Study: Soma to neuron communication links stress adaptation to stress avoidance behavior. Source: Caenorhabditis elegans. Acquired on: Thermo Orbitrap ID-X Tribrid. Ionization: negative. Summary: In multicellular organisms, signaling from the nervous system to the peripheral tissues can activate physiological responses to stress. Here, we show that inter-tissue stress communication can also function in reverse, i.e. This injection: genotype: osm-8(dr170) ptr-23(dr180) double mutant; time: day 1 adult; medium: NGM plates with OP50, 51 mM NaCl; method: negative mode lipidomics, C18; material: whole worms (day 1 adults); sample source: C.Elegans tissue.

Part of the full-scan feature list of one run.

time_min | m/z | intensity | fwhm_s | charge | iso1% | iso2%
9.48 | 724.492 | 2.3e5 | 9 | - | - | -
9.48 | 697.480 | 1.7e5 | 9 | - | - | -
9.48 | 431.265 | 6.8e4 | 325 | - | - | -
9.48 | 469.353 | 6.4e4 | 296 | - | - | -
9.48 | 405.249 | 6.1e4 | 128 | - | - | -
9.48 | 448.227 | 4.1e4 | 35 | - | - | -
9.51 | 659.466 | 1.5e5 | 9 | 1 | 41 | -
9.51 | 864.520 | 1.3e5 | 11 | - | - | -
9.51 | 810.528 | 1.2e5 | 12 | - | - | -
9.51 | 513.270 | 5.2e4 | 67 | - | - | -
9.51 | 309.280 | 4.5e4 | 122 | - | - | -
9.51 | 469.244 | 4.0e4 | 20 | - | - | -
9.51 | 541.374 | 4.0e4 | 12 | - | - | -
9.53 | 850.559 | 2.1e5 | 11 | - | - | -
9.53 | 599.446 | 1.0e5 | 6 | - | - | -
9.53 | 416.237 | 5.7e4 | 91 | - | - | -
9.53 | 455.301 | 5.2e4 | 207 | - | - | -
9.53 | 559.276 | 5.0e4 | 72 | - | - | -
9.53 | 926.591 | 4.5e4 | 9 | - | - | -
9.53 | 416.021 | 4.2e4 | 30 | - | - | -
9.56 | 561.291 | 6.3e4 | 486 | - | - | -
9.56 | 427.343 | 5.3e4 | 201 | - | - | -
9.56 | 409.332 | 5.3e4 | 157 | - | - | -
9.56 | 416.200 | 5.1e4 | 53 | - | - | -
9.56 | 499.327 | 4.8e4 | 70 | - | - | -
9.59 | 946.577 | 2.7e5 | 24 | 1 | 55 | -
9.59 | 648.461 | 2.0e5 | 8 | 1 | 40 | -
9.59 | 791.486 | 9.5e4 | 6 | - | - | -
9.59 | 442.390 | 7.2e4 | 6 | - | - | -
9.59 | 366.337 | 7.1e4 | 6 | - | - | -
9.59 | 281.176 | 5.0e4 | 90 | - | - | -
9.59 | 571.312 | 4.1e4 | 15 | - | - | -
9.59 | 376.205 | 4.1e4 | 21 | - | - | -
9.61 | 772.512 | 2.4e5 | 9 | 1 | 45 | -
9.61 | 734.497 | 7.4e4 | 8 | - | - | -
9.61 | 455.228 | 6.6e4 | 414 | - | - | -
9.61 | 543.244 | 3.9e4 | 17 | - | - | -
9.64 | 507.281 | 4.7e4 | 21 | - | - | -
9.64 | 409.295 | 4.7e4 | 53 | - | - | -
9.64 | 476.258 | 4.4e4 | 59 | - | - | -
9.64 | 577.286 | 4.2e4 | 9 | - | - | -
9.66 | 761.580 | 2.1e5 | 9 | 1 | 55 | -
9.66 | 685.480 | 1.2e5 | 11 | - | - | -
9.66 | 369.228 | 5.2e4 | 81 | - | - | -
9.66 | 323.150 | 5.1e4 | 9 | - | - | -
9.69 | 792.518 | 2.3e5 | 8 | 1 | 64 | -
9.69 | 760.512 | 9.7e4 | 11 | - | - | -
9.69 | 381.373 | 6.9e4 | 50 | - | - | -
9.69 | 643.515 | 5.6e4 | 6 | - | - | -
9.71 | 739.539 | 3.2e5 | 9 | - | - | -
9.71 | 761.514 | 8.6e4 | 9 | - | - | -
9.71 | 589.286 | 4.2e4 | 29 | - | - | -
9.74 | 884.562 | 9.9e4 | 11 | 1 | 58 | -
9.74 | 935.581 | 5.9e4 | 20 | - | - | -
9.74 | 436.226 | 4.0e4 | 24 | - | - | -
9.76 | 401.290 | 4.9e4 | 46 | - | - | -
9.76 | 505.301 | 4.5e4 | 18 | - | - | -
9.79 | 735.496 | 1.6e5 | 9 | - | - | -
9.79 | 752.522 | 8.1e4 | 9 | - | - | -
9.79 | 806.534 | 6.6e4 | 9 | - | - | -
9.79 | 397.259 | 5.4e4 | 449 | - | - | -
9.79 | 415.306 | 4.9e4 | 37 | - | - | -
9.79 | 339.217 | 4.2e4 | 34 | - | - | -
9.79 | 499.218 | 4.2e4 | 11 | - | - | -
9.81 | 878.591 | 1.5e5 | 11 | 1 | 50 | -
9.81 | 764.523 | 6.4e4 | 6 | - | - | -
9.81 | 459.187 | 4.6e4 | 11 | - | - | -
9.84 | 922.578 | 1.4e5 | 20 | 1 | 62 | -
9.84 | 794.496 | 4.1e4 | 11 | - | - | -
9.87 | 674.476 | 2.5e5 | 11 | 1 | 46 | -
9.87 | 772.512 | 2.0e5 | 9 | - | - | -
9.87 | 876.574 | 6.3e4 | 8 | - | - | -
9.87 | 742.537 | 4.7e4 | 6 | - | - | -
9.87 | 415.161 | 3.9e4 | 32 | - | - | -
9.89 | 643.515 | 7.1e4 | 6 | - | - | -
9.92 | 972.593 | 1.7e5 | 12 | 1 | 65 | -
9.92 | 700.323 | 1.1e5 | 15 | 1 | 51 | -
9.92 | 365.267 | 6.5e4 | 21 | - | - | -
9.92 | 314.010 | 6.0e4 | 56 | - | - | -
9.92 | 395.192 | 5.1e4 | 14 | - | - | -
9.92 | 393.213 | 5.0e4 | 82 | - | - | -
9.92 | 587.307 | 5.0e4 | 14 | - | - | -
9.92 | 605.318 | 4.0e4 | 67 | - | - | -
9.94 | 739.478 | 1.3e5 | 8 | 1 | 47 | -
9.94 | 289.093 | 6.4e4 | 515 | - | - | -
9.94 | 893.565 | 4.9e4 | 8 | - | - | -
9.94 | 337.236 | 4.8e4 | 11 | - | - | -
9.94 | 792.517 | 4.3e4 | 6 | - | - | -
9.97 | 788.523 | 1.5e5 | 8 | - | - | -
9.97 | 897.547 | 1.2e5 | 8 | - | - | -
9.97 | 551.271 | 3.9e4 | 26 | - | - | -
9.99 | 686.475 | 2.0e5 | 9 | - | - | -
10.02 | 750.507 | 5.8e4 | 12 | - | - | -
10.02 | 389.254 | 4.3e4 | 6 | - | - | -
10.04 | 810.528 | 1.6e5 | 8 | 1 | 55 | -
10.04 | 761.580 | 1.2e5 | 9 | 1 | 44 | -
10.04 | 723.496 | 1.2e5 | 17 | - | - | -
10.04 | 357.264 | 6.1e4 | 178 | - | - | -
10.07 | 733.502 | 1.7e5 | 8 | 1 | 49 | -
10.07 | 371.207 | 1.4e5 | 705 | - | - | -
10.07 | 766.538 | 1.2e5 | 14 | - | - | -
10.07 | 1480.038 | 1.2e5 | 6 | 1 | 76 | -
10.07 | 457.244 | 1.2e5 | 321 | - | - | -
10.07 | 884.562 | 1.2e5 | 11 | 1 | 51 | -
10.07 | 443.192 | 6.6e4 | 111 | - | - | -
10.07 | 515.322 | 6.1e4 | 334 | - | - | -
10.07 | 439.379 | 5.4e4 | 107 | - | - | -
10.07 | 344.179 | 4.1e4 | 14 | - | - | -
10.09 | 756.517 | 1.6e5 | 8 | - | - | -
10.09 | 818.494 | 1.6e5 | 9 | 1 | 60 | -
10.09 | 589.323 | 1.1e5 | 15 | - | - | -
10.09 | 325.275 | 7.4e4 | 183 | - | - | -
10.09 | 441.213 | 6.6e4 | 62 | - | - | -
10.09 | 531.244 | 6.4e4 | 556 | - | - | -
10.09 | 416.237 | 5.1e4 | 101 | - | - | -
10.09 | 513.306 | 4.7e4 | 29 | - | - | -
10.09 | 457.317 | 4.7e4 | 85 | - | - | -
10.09 | 489.306 | 4.4e4 | 17 | - | - | -
10.12 | 728.523 | 1.3e5 | 11 | - | - | -
10.12 | 621.305 | 9.6e4 | 8 | - | - | -
10.12 | 425.327 | 9.2e4 | 55 | - | - | -
10.12 | 427.306 | 7.4e4 | 347 | - | - | -
10.12 | 575.307 | 7.3e4 | 183 | - | - | -
10.12 | 487.291 | 7.3e4 | 289 | - | - | -
10.12 | 575.343 | 7.0e4 | 27 | - | - | -
10.12 | 778.538 | 6.7e4 | 14 | - | - | -
10.12 | 573.328 | 5.7e4 | 76 | - | - | -
10.12 | 270.252 | 5.4e4 | 37 | - | - | -
10.12 | 389.145 | 4.7e4 | 113 | - | - | -
10.12 | 533.333 | 4.7e4 | 24 | - | - | -
10.12 | 270.215 | 4.6e4 | 192 | - | - | -
10.12 | 455.374 | 4.3e4 | 53 | - | - | -
10.12 | 446.211 | 4.1e4 | 12 | - | - | -
10.14 | 648.324 | 3.1e5 | 9 | 1 | 38 | -
10.14 | 759.517 | 1.5e5 | 8 | - | - | -
10.14 | 667.332 | 1.4e5 | 9 | - | - | -
10.14 | 471.260 | 9.5e4 | 277 | - | - | -
10.14 | 455.337 | 6.8e4 | 26 | - | - | -
10.14 | 577.286 | 5.8e4 | 34 | - | - | -
10.14 | 569.297 | 5.6e4 | 9 | - | - | -
10.14 | 474.286 | 5.1e4 | 29 | - | - | -
10.14 | 545.333 | 5.0e4 | 69 | - | - | -
10.14 | 331.212 | 4.9e4 | 75 | - | - | -
10.14 | 416.022 | 4.8e4 | 14 | - | - | -
10.14 | 433.171 | 4.4e4 | 14 | - | - | -
10.17 | 844.510 | 2.2e5 | 11 | 1 | 54 | -
10.17 | 585.353 | 1.5e5 | 8 | - | - | -
10.17 | 731.386 | 1.5e5 | 11 | 1 | 60 | -
10.17 | 585.298 | 1.4e5 | 9 | - | - | -
10.17 | 661.344 | 9.4e4 | 11 | - | - | -
10.17 | 699.321 | 9.3e4 | 9 | - | - | -
10.17 | 798.528 | 8.8e4 | 14 | - | - | -
10.17 | 432.232 | 8.8e4 | 155 | - | - | -
10.17 | 669.473 | 8.8e4 | 11 | - | - | -
10.17 | 427.233 | 8.0e4 | 93 | - | - | -
10.17 | 441.285 | 7.9e4 | 35 | - | - | -
10.17 | 487.218 | 7.8e4 | 561 | - | - | -
10.17 | 692.323 | 7.2e4 | 8 | - | - | -
10.17 | 469.280 | 6.7e4 | 11 | - | - | -
10.17 | 585.290 | 6.7e4 | 6 | - | - | -
10.17 | 573.291 | 6.5e4 | 315 | - | - | -
10.17 | 290.132 | 6.5e4 | 155 | - | - | -
10.17 | 590.325 | 6.3e4 | 6 | - | - | -
10.17 | 793.607 | 6.0e4 | 6 | - | - | -
10.17 | 631.333 | 5.7e4 | 11 | - | - | -
10.17 | 513.270 | 5.3e4 | 110 | - | - | -
10.17 | 353.306 | 5.1e4 | 94 | - | - | -
10.17 | 499.363 | 5.0e4 | 18 | - | - | -
10.17 | 557.296 | 4.7e4 | 15 | - | - | -
10.17 | 401.290 | 4.7e4 | 61 | - | - | -
10.17 | 511.363 | 4.1e4 | 17 | - | - | -
10.17 | 603.302 | 3.9e4 | 56 | - | - | -
10.20 | 673.481 | 8.8e4 | 8 | - | - | -
10.20 | 739.572 | 8.0e4 | 8 | - | - | -
10.20 | 302.169 | 5.1e4 | 76 | - | - | -
10.20 | 497.384 | 4.8e4 | 107 | - | - | -
10.20 | 460.263 | 4.5e4 | 18 | - | - | -
10.20 | 362.190 | 4.3e4 | 30 | - | - | -
10.22 | 457.280 | 9.2e4 | 635 | - | - | -
10.22 | 479.249 | 4.7e4 | 14 | - | - | -
10.25 | 934.578 | 1.5e5 | 11 | 1 | 63 | -
10.25 | 838.559 | 8.8e4 | 9 | - | - | -
10.25 | 724.514 | 8.5e4 | 8 | - | - | -
10.25 | 483.332 | 5.6e4 | 125 | - | - | -
10.25 | 371.134 | 4.7e4 | 64 | - | - | -
10.25 | 281.176 | 4.7e4 | 125 | - | - | -
10.25 | 589.286 | 4.5e4 | 250 | - | - | -
10.25 | 416.200 | 4.3e4 | 27 | - | - | -
10.27 | 705.473 | 9.8e4 | 9 | - | - | -
10.27 | 722.464 | 6.8e4 | 11 | - | - | -
10.27 | 725.593 | 6.1e4 | 8 | - | - | -
10.27 | 395.316 | 5.7e4 | 393 | - | - | -
10.27 | 559.348 | 5.6e4 | 335 | - | - | -
10.27 | 469.244 | 5.2e4 | 154 | - | - | -
10.27 | 437.239 | 4.9e4 | 44 | - | - | -
10.27 | 409.296 | 4.6e4 | 12 | - | - | -
10.30 | 861.549 | 2.2e5 | 9 | 1 | 49 | -
10.30 | 781.503 | 4.6e4 | 9 | - | - | -
10.30 | 309.280 | 4.0e4 | 87 | - | - | -
10.32 | 790.559 | 3.1e5 | 9 | - | - | -
10.32 | 740.513 | 6.6e4 | 12 | - | - | -
10.32 | 367.176 | 3.9e4 | 38 | - | - | -
10.35 | 659.546 | 2.5e5 | 9 | 1 | 43 | -
10.35 | 459.260 | 1.5e5 | 577 | - | - | -
10.35 | 897.548 | 1.1e5 | 6 | 1 | 64 | -
10.35 | 910.578 | 8.5e4 | 11 | - | - | -
10.35 | 284.122 | 4.1e4 | 38 | - | - | -
10.37 | 662.476 | 2.6e5 | 8 | 1 | 45 | -
10.37 | 712.491 | 2.2e5 | 9 | 1 | 51 | -
10.37 | 685.481 | 1.5e5 | 9 | 1 | 44 | -
10.37 | 555.384 | 8.1e4 | 11 | - | - | -
10.37 | 462.242 | 6.0e4 | 197 | - | - | -
10.37 | 543.281 | 4.8e4 | 18 | - | - | -
10.37 | 281.103 | 4.0e4 | 93 | - | - | -
10.37 | 563.271 | 4.0e4 | 9 | - | - | -
10.40 | 724.491 | 1.7e5 | 9 | 1 | 38 | -
10.40 | 791.590 | 1.1e5 | 8 | - | - | -
10.42 | 948.593 | 3.1e5 | 11 | 1 | 58 | 18
10.42 | 313.078 | 2.7e5 | 9 | - | - | -
10.42 | 459.187 | 4.4e4 | 17 | - | - | -
10.42 | 416.022 | 3.9e4 | 17 | - | - | -
10.45 | 739.511 | 2.1e5 | 18 | - | - | -
10.45 | 297.047 | 8.8e4 | 9 | - | - | -
10.45 | 764.544 | 8.3e4 | 8 | - | - | -
10.45 | 869.564 | 6.3e4 | 14 | - | - | -
10.45 | 274.101 | 5.5e4 | 72 | - | - | -
10.45 | 557.296 | 4.2e4 | 8 | - | - | -
10.48 | 760.512 | 2.0e5 | 9 | 1 | 45 | -
10.48 | 849.620 | 1.8e5 | 8 | 1 | 47 | -
10.48 | 723.497 | 6.0e4 | 14 | - | - | -
10.50 | 787.629 | 2.6e5 | 8 | 1 | 48 | -
10.50 | 808.512 | 7.4e4 | 29 | 1 | 55 | -
10.50 | 728.523 | 5.3e4 | 9 | - | - | -
10.50 | 337.236 | 4.1e4 | 17 | - | - | -
10.50 | 270.252 | 4.1e4 | 27 | - | - | -
10.50 | 289.993 | 3.9e4 | 17 | - | - | -
10.53 | 467.447 | 2.9e5 | 9 | 1 | 33 | -
10.53 | 700.323 | 2.4e5 | 14 | 1 | 39 | -
10.53 | 598.305 | 1.6e5 | 9 | 1 | 46 | 35
10.53 | 872.562 | 7.2e4 | 17 | - | - | -
10.53 | 469.317 | 4.4e4 | 20 | - | - | -
10.53 | 517.229 | 4.3e4 | 23 | - | - | -
10.55 | 453.394 | 1.2e5 | 11 | - | - | -
10.55 | 421.330 | 9.0e4 | 8 | - | - | -
10.55 | 766.538 | 7.6e4 | 9 | 1 | 46 | -
10.55 | 483.369 | 4.6e4 | 206 | - | - | -
10.55 | 273.978 | 4.6e4 | 34 | - | - | -
10.58 | 910.578 | 2.2e5 | 14 | 1 | 50 | -
10.58 | 735.496 | 1.1e5 | 9 | - | - | -
10.60 | 776.523 | 1.3e5 | 9 | - | - | -
10.60 | 355.249 | 7.7e4 | 431 | - | - | -
10.60 | 499.473 | 7.6e4 | 6 | - | - | -
10.60 | 362.190 | 4.4e4 | 27 | - | - | -
10.63 | 814.559 | 1.1e5 | 11 | 1 | 45 | -
10.63 | 473.275 | 9.5e4 | 311 | - | - | -
10.63 | 754.537 | 7.4e4 | 12 | - | - | -
10.63 | 261.171 | 5.6e4 | 151 | - | - | -
10.63 | 439.343 | 4.5e4 | 14 | - | - | -
10.63 | 415.306 | 4.0e4 | 21 | - | - | -
10.65 | 885.548 | 2.6e5 | 9 | 1 | 54 | -
10.65 | 795.646 | 1.4e5 | 9 | - | - | -
10.65 | 778.538 | 1.1e5 | 12 | 1 | 47 | -
10.65 | 547.312 | 6.9e4 | 128 | - | - | -
10.68 | 410.364 | 2.3e5 | 9 | - | - | -
10.68 | 878.653 | 7.4e4 | 9 | - | - | -
10.68 | 831.550 | 5.1e4 | 15 | - | - | -
10.68 | 439.306 | 4.6e4 | 31 | - | - | -
10.68 | 577.286 | 4.4e4 | 49 | - | - | -
10.68 | 479.249 | 4.0e4 | 17 | - | - | -
10.70 | 798.528 | 1.1e5 | 9 | - | - | -
10.70 | 323.150 | 4.7e4 | 79 | - | - | -
10.70 | 782.533 | 4.2e4 | 11 | - | - | -
10.70 | 565.286 | 4.2e4 | 12 | - | - | -
10.73 | 671.546 | 9.3e4 | 6 | 1 | 53 | -
10.73 | 743.486 | 6.9e4 | 9 | - | - | -
10.73 | 561.255 | 4.2e4 | 34 | - | - | -
10.75 | 737.512 | 1.8e5 | 11 | - | - | -
10.75 | 744.518 | 1.3e5 | 12 | 1 | 50 | -
10.75 | 707.489 | 8.8e4 | 9 | - | - | -
10.75 | 311.113 | 5.1e4 | 166 | - | - | -
10.75 | 782.495 | 5.0e4 | 6 | - | - | -
10.75 | 662.476 | 4.4e4 | 6 | - | - | -
10.78 | 747.518 | 1.6e5 | 9 | 1 | 48 | 60
10.78 | 443.301 | 5.5e4 | 259 | - | - | -
10.78 | 820.550 | 4.9e4 | 9 | - | - | -
10.78 | 280.236 | 4.8e4 | 59 | - | - | -
10.78 | 587.307 | 4.5e4 | 61 | - | - | -
10.81 | 770.533 | 2.2e5 | 9 | 1 | 47 | -
10.81 | 898.577 | 1.4e5 | 9 | 1 | 75 | -
10.81 | 820.510 | 9.5e4 | 8 | - | - | -
10.81 | 664.396 | 6.2e4 | 8 | - | - | -
10.81 | 485.312 | 4.9e4 | 116 | - | - | -
10.81 | 543.317 | 4.7e4 | 43 | - | - | -
10.81 | 433.280 | 3.9e4 | 29 | - | - | -
10.83 | 517.302 | 1.0e5 | 402 | - | - | -
10.83 | 411.202 | 5.1e4 | 221 | - | - | -
10.83 | 513.379 | 4.8e4 | 15 | - | - | -
10.86 | 773.533 | 3.5e5 | 9 | 1 | 59 | -
10.86 | 792.553 | 1.3e5 | 8 | 1 | 39 | -
10.86 | 429.285 | 6.1e4 | 378 | - | - | -
10.86 | 399.311 | 4.2e4 | 27 | - | - | -
10.86 | 295.155 | 4.1e4 | 40 | - | - | -
10.86 | 297.098 | 3.9e4 | 15 | - | - | -
10.88 | 923.604 | 1.2e5 | 8 | - | - | -
10.88 | 600.521 | 9.7e4 | 8 | - | - | -
10.88 | 429.249 | 9.6e4 | 292 | - | - | -
10.88 | 403.270 | 7.5e4 | 283 | - | - | -
10.88 | 478.237 | 5.6e4 | 152 | - | - | -
10.88 | 469.317 | 5.6e4 | 59 | - | - | -
10.88 | 460.263 | 5.4e4 | 12 | - | - | -
10.88 | 448.226 | 5.2e4 | 41 | - | - | -
10.88 | 395.192 | 4.9e4 | 52 | - | - | -
10.88 | 459.187 | 4.5e4 | 41 | - | - | -
10.88 | 373.259 | 4.5e4 | 56 | - | - | -
10.88 | 605.318 | 4.4e4 | 90 | - | - | -
10.88 | 474.286 | 4.4e4 | 44 | - | - | -
10.88 | 471.332 | 4.4e4 | 62 | - | - | -
10.88 | 345.119 | 4.3e4 | 15 | - | - | -
10.91 | 832.510 | 3.2e5 | 9 | 1 | 41 | -
10.91 | 483.369 | 5.6e4 | 55 | - | - | -
10.91 | 397.296 | 5.4e4 | 300 | - | - | -
10.91 | 471.296 | 4.6e4 | 91 | - | - | -
10.91 | 314.010 | 4.5e4 | 17 | - | - | -
10.91 | 477.306 | 4.3e4 | 20 | - | - | -
10.93 | 311.259 | 8.8e4 | 361 | - | - | -
10.93 | 861.548 | 8.0e4 | 6 | - | - | -
10.93 | 387.238 | 7.8e4 | 557 | - | - | -
10.93 | 301.093 | 6.2e4 | 122 | - | - | -
10.93 | 404.200 | 5.1e4 | 78 | - | - | -
10.93 | 513.307 | 4.3e4 | 67 | - | - | -
10.93 | 549.255 | 4.3e4 | 17 | - | - | -
10.93 | 453.394 | 4.3e4 | 12 | - | - | -
10.93 | 603.302 | 4.3e4 | 14 | - | - | -
10.93 | 563.307 | 4.2e4 | 69 | - | - | -
10.93 | 517.229 | 4.2e4 | 14 | - | - | -
10.93 | 446.247 | 4.2e4 | 50 | - | - | -
10.93 | 491.213 | 4.2e4 | 23 | - | - | -
10.96 | 413.290 | 7.7e4 | 609 | - | - | -
10.96 | 305.124 | 5.6e4 | 321 | - | - | -
10.98 | 948.593 | 1.8e5 | 8 | 1 | 43 | -
10.98 | 425.400 | 9.4e4 | 9 | - | - | -
10.98 | 824.544 | 8.3e4 | 9 | - | - | -
10.98 | 598.505 | 7.3e4 | 6 | - | - | -
10.98 | 389.254 | 4.4e4 | 94 | - | - | -
10.98 | 784.549 | 4.4e4 | 15 | - | - | -
10.98 | 575.271 | 3.9e4 | 26 | - | - | -
11.01 | 700.323 | 3.2e5 | 14 | 1 | 31 | -
11.01 | 651.251 | 6.1e4 | 17 | - | - | -
11.01 | 427.342 | 5.3e4 | 166 | - | - | -
11.01 | 349.186 | 5.1e4 | 104 | - | - | -
11.01 | 381.301 | 4.2e4 | 55 | - | - | -
11.06 | 754.538 | 2.6e5 | 8 | 1 | 51 | -
11.06 | 716.522 | 5.8e4 | 6 | - | - | -
11.06 | 416.022 | 5.4e4 | 58 | - | - | -
11.06 | 270.252 | 4.6e4 | 32 | - | - | -
11.06 | 778.538 | 4.6e4 | 6 | - | - | -
11.08 | 864.575 | 1.5e5 | 9 | 1 | 38 | -
11.08 | 445.280 | 6.1e4 | 469 | - | - | -
11.08 | 295.155 | 5.5e4 | 20 | - | - | -
11.08 | 453.358 | 5.1e4 | 58 | - | - | -
11.11 | 960.593 | 2.6e5 | 14 | 1 | 59 | 21
11.11 | 461.312 | 4.7e4 | 81 | - | - | -
11.11 | 321.192 | 4.4e4 | 160 | - | - | -
11.13 | 881.565 | 5.3e4 | 11 | - | - | -
11.13 | 270.215 | 4.7e4 | 43 | - | - | -
11.13 | 573.364 | 4.2e4 | 9 | - | - | -
11.13 | 253.181 | 4.1e4 | 82 | - | - | -
11.16 | 664.396 | 3.0e5 | 9 | 1 | 44 | -
11.16 | 657.473 | 1.9e5 | 9 | 1 | 45 | -
11.16 | 812.544 | 1.5e5 | 11 | 1 | 44 | -
11.16 | 577.323 | 5.1e4 | 104 | - | - | -
11.16 | 455.374 | 4.1e4 | 38 | - | - | -
11.16 | 302.169 | 4.1e4 | 21 | - | - | -
11.19 | 662.476 | 2.4e5 | 8 | 1 | 41 | -
11.19 | 551.271 | 3.9e4 | 29 | - | - | -
11.21 | 936.593 | 1.6e5 | 9 | 1 | 67 | -
11.21 | 417.249 | 1.1e5 | 350 | - | - | -
11.21 | 258.106 | 5.6e4 | 291 | - | - | -
11.21 | 559.276 | 4.7e4 | 37 | - | - | -
11.24 | 898.578 | 9.0e4 | 9 | - | - | -
11.24 | 742.539 | 7.3e4 | 11 | - | - | -
11.24 | 455.301 | 4.9e4 | 108 | - | - | -
11.24 | 376.206 | 4.3e4 | 27 | - | - | -
11.24 | 309.134 | 4.1e4 | 12 | - | - | -
11.24 | 543.281 | 3.9e4 | 78 | - | - | -
11.26 | 746.512 | 1.8e5 | 9 | 1 | 58 | -
11.26 | 832.510 | 8.9e4 | 8 | - | - | -
11.26 | 257.240 | 4.8e4 | 190 | - | - | -
11.26 | 411.275 | 4.1e4 | 21 | - | - | -
11.29 | 775.596 | 1.8e5 | 9 | 1 | 52 | -
11.29 | 683.489 | 7.6e4 | 15 | - | - | -
11.29 | 376.169 | 4.7e4 | 198 | - | - | -
11.31 | 603.302 | 4.5e4 | 24 | - | - | -
11.34 | 749.512 | 8.8e4 | 8 | - | - | -
11.34 | 367.249 | 6.5e4 | 145 | - | - | -
11.34 | 563.271 | 4.5e4 | 58 | - | - | -
11.34 | 796.549 | 4.1e4 | 8 | - | - | -
11.36 | 563.468 | 1.7e5 | 14 | 1 | 31 | -
11.36 | 1472.069 | 7.2e4 | 18 | 1 | 93 | -
11.36 | 401.290 | 5.1e4 | 56 | - | - | -
